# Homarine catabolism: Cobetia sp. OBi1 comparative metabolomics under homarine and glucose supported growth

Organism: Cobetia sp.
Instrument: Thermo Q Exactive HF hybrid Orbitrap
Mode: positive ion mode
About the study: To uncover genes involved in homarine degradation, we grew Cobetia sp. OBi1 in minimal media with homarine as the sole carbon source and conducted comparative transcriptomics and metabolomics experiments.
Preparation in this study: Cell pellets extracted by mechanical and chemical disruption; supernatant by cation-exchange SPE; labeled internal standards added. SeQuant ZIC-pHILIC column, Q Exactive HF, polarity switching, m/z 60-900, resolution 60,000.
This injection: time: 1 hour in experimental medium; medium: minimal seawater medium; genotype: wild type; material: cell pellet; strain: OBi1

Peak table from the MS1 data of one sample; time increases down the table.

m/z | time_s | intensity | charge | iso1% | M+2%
124.087 | 373 | 8.2e4 | - | - | -
123.081 | 373 | 1.7e4 | - | - | -
384.359 | 373 | 9.7e3 | - | - | -
245.096 | 373 | 8.8e3 | - | - | -
167.107 | 373 | 8.1e3 | - | - | -
139.095 | 374 | 8.7e3 | - | - | -
304.285 | 374 | 8.2e3 | - | - | -
85.040 | 375 | 1.0e4 | - | - | -
218.154 | 375 | 9.0e3 | - | - | -
99.100 | 375 | 9.0e3 | - | - | -
108.081 | 376 | 1.7e4 | - | - | -
101.080 | 376 | 1.4e4 | - | - | -
128.107 | 376 | 1.0e4 | - | - | -
172.153 | 376 | 1.0e4 | - | - | -
145.097 | 376 | 9.9e3 | - | - | -
117.066 | 376 | 9.7e3 | - | - | -
158.097 | 376 | 8.3e3 | - | - | -
102.092 | 377 | 7.3e4 | - | - | -
179.064 | 377 | 1.2e4 | - | - | -
123.056 | 378 | 2.0e4 | - | - | -
123.081 | 378 | 1.8e4 | - | - | -
469.939 | 378 | 1.1e4 | - | - | -
105.070 | 378 | 9.1e3 | - | - | -
97.051 | 378 | 8.9e3 | - | - | -
336.327 | 378 | 8.6e3 | - | - | -
150.092 | 378 | 8.4e3 | - | - | -
151.097 | 380 | 1.6e4 | - | - | -
316.285 | 380 | 1.3e4 | - | - | -
272.259 | 380 | 9.9e3 | - | - | -
164.137 | 380 | 8.9e3 | - | - | -
154.073 | 381 | 1.7e4 | - | - | -
154.123 | 381 | 9.8e3 | - | - | -
126.128 | 381 | 8.9e3 | - | - | -
318.301 | 382 | 1.3e4 | - | - | -
297.131 | 382 | 1.1e4 | - | - | -
160.025 | 382 | 9.9e3 | - | - | -
362.218 | 382 | 9.8e3 | - | - | -
229.199 | 382 | 8.9e3 | - | - | -
210.059 | 382 | 8.7e3 | - | - | -
198.099 | 383 | 5.0e4 | - | - | -
210.135 | 383 | 4.4e4 | - | - | -
195.099 | 383 | 3.5e4 | - | - | -
200.055 | 383 | 2.5e4 | - | - | -
258.280 | 383 | 1.6e4 | - | - | -
225.146 | 383 | 1.4e4 | - | - | -
162.076 | 383 | 1.3e4 | - | - | -
95.050 | 383 | 1.2e4 | - | - | -
111.081 | 383 | 1.1e4 | - | - | -
126.103 | 383 | 8.4e3 | - | - | -
202.144 | 383 | 8.1e3 | - | - | -
175.002 | 384 | 5.5e4 | - | - | -
244.264 | 384 | 2.0e4 | - | - | -
123.081 | 384 | 1.6e4 | - | - | -
145.979 | 384 | 1.3e4 | - | - | -
493.328 | 384 | 1.2e4 | - | - | -
482.406 | 384 | 9.8e3 | - | - | -
224.115 | 385 | 4.9e4 | - | - | -
181.010 | 385 | 1.6e4 | - | - | -
183.107 | 386 | 5.9e4 | - | - | -
295.067 | 386 | 3.4e4 | - | - | -
160.031 | 386 | 2.6e4 | - | - | -
183.101 | 386 | 2.0e4 | - | - | -
132.122 | 386 | 1.7e4 | - | - | -
241.113 | 386 | 1.4e4 | - | - | -
231.252 | 386 | 1.2e4 | - | - | -
388.212 | 386 | 1.2e4 | - | - | -
721.507 | 386 | 9.7e3 | - | - | -
119.036 | 387 | 2.3e4 | - | - | -
268.141 | 387 | 1.8e4 | - | - | -
133.064 | 387 | 1.8e4 | - | - | -
178.073 | 387 | 1.2e4 | - | - | -
330.264 | 387 | 1.0e4 | - | - | -
67.030 | 388 | 8.0e3 | - | - | -
118.123 | 390 | 7.0e4 | - | - | -
67.042 | 390 | 1.0e4 | - | - | -
183.150 | 391 | 1.2e4 | - | - | -
438.380 | 391 | 1.2e4 | - | - | -
171.186 | 391 | 1.0e4 | - | - | -
236.917 | 391 | 1.0e4 | - | - | -
400.245 | 391 | 9.1e3 | - | - | -
152.107 | 391 | 8.5e3 | - | - | -
84.045 | 391 | 8.5e3 | - | - | -
307.152 | 391 | 8.0e3 | - | - | -
318.192 | 391 | 8.0e3 | - | - | -
213.094 | 391 | 7.9e3 | - | - | -
313.176 | 392 | 1.4e4 | - | - | -
100.051 | 392 | 9.5e3 | - | - | -
260.151 | 392 | 8.9e3 | - | - | -
316.322 | 392 | 8.2e3 | - | - | -
364.137 | 393 | 3.0e4 | - | - | -
423.184 | 393 | 1.5e4 | - | - | -
154.134 | 393 | 1.1e4 | - | - | -
153.091 | 393 | 1.0e4 | - | - | -
170.101 | 395 | 1.8e4 | - | - | -
681.484 | 395 | 9.8e3 | - | - | -
202.217 | 396 | 1.4e4 | - | - | -
228.233 | 396 | 8.2e3 | - | - | -
362.218 | 396 | 8.1e3 | - | - | -
318.028 | 396 | 7.9e3 | - | - | -
128.954 | 397 | 1.8e4 | - | - | -
